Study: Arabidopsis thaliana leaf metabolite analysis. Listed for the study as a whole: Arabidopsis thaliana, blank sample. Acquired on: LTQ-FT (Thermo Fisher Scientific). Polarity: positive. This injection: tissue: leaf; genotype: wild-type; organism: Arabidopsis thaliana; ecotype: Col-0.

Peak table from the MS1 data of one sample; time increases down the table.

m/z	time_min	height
235.180	50.57	2.2e5
236.184	50.67	4.2e4
235.181	50.79	2.0e5
235.181	50.86	2.1e5
308.001	50.96	8.3e4
235.181	51.02	2.2e5
376.038	51.02	7.8e4
309.998	51.05	1.0e5
820.521	51.11	1.5e5
1178.525	51.13	6.4e4
877.418	51.13	4.4e4
825.476	51.14	3.2e5
641.441	51.14	1.1e5
803.494	51.14	8.8e4
1411.767	51.14	6.9e4
821.524	51.16	7.2e4
841.451	51.16	6.1e4
1037.669	51.16	5.7e4
308.001	51.17	8.1e4
235.181	51.19	2.2e5
235.181	51.24	2.2e5
309.998	51.27	8.5e4
235.181	51.33	2.1e5
235.180	51.39	2.2e5
309.998	51.40	9.0e4
810.415	51.40	6.5e4
236.184	51.45	4.3e4
235.181	51.59	2.2e5
236.184	51.68	4.0e4
235.181	51.77	2.5e5
309.998	51.78	9.0e4
857.502	51.89	1.3e5
308.001	51.92	7.6e4
235.181	51.96	2.5e5
792.562	52.01	4.6e4
235.181	52.24	2.6e5
797.517	52.24	1.0e5
308.001	52.24	8.0e4
236.185	52.28	4.0e4
886.500	52.30	4.1e4
235.181	52.33	2.5e5
235.180	52.36	2.7e5
885.497	52.36	8.0e4
235.181	52.39	2.7e5
235.180	52.42	3.1e5
857.502	52.43	4.9e4
235.181	52.51	2.8e5
236.184	52.60	5.1e4
309.999	52.65	6.4e4
308.002	52.66	6.3e4
235.180	52.69	3.1e5
235.181	52.72	2.4e5
309.999	52.78	6.4e4
235.181	52.81	2.9e5
610.284	52.81	3.9e4
235.181	53.04	3.1e5
309.998	53.07	7.7e4
308.002	53.12	5.4e4
235.181	53.25	3.0e5
236.184	53.28	5.4e4
235.181	53.34	2.8e5
235.182	53.34	6.0e4
235.181	53.42	2.8e5
308.001	53.42	8.4e4
308.001	53.45	5.0e4
236.184	53.46	5.2e4
309.998	53.51	5.9e4
235.183	53.57	4.8e4
309.999	53.68	5.2e4
235.181	53.74	3.0e5
309.998	53.75	7.5e4
235.181	53.83	2.8e5
308.001	53.83	6.8e4
235.183	53.87	5.2e4
235.181	53.92	3.1e5
235.181	54.01	2.8e5
309.999	54.09	4.4e4
235.181	54.15	2.9e5
235.181	54.18	2.4e5
236.184	54.22	4.6e4
378.037	54.22	4.2e4
235.181	54.30	2.8e5
235.180	54.33	2.9e5
308.001	54.39	7.8e4
235.180	54.40	2.9e5
309.998	54.46	8.1e4
236.184	54.54	4.3e4
236.184	54.63	4.9e4
376.038	54.65	5.7e4
235.181	54.71	2.9e5
309.998	54.74	5.9e4
1124.681	54.84	9.0e5
1126.688	54.86	9.6e4
271.188	54.89	4.9e4
771.502	54.92	7.0e4
1123.678	54.93	1.4e6
1125.685	54.93	3.5e5
235.181	54.97	2.1e5
235.182	54.97	4.3e4
1139.652	54.98	1.1e5
1101.696	55.06	5.4e4
607.265	55.07	6.3e4
607.266	55.46	4.5e4
1123.680	55.58	7.7e4
818.413	55.58	5.6e4
1139.654	55.59	1.9e5
309.999	55.64	8.4e4
1101.697	55.66	2.0e5
309.998	55.71	8.9e4
308.001	55.71	8.2e4
308.001	55.86	8.9e4
309.998	55.91	9.1e4
308.001	56.10	7.6e4
309.998	56.18	8.4e4
309.998	56.80	8.1e4
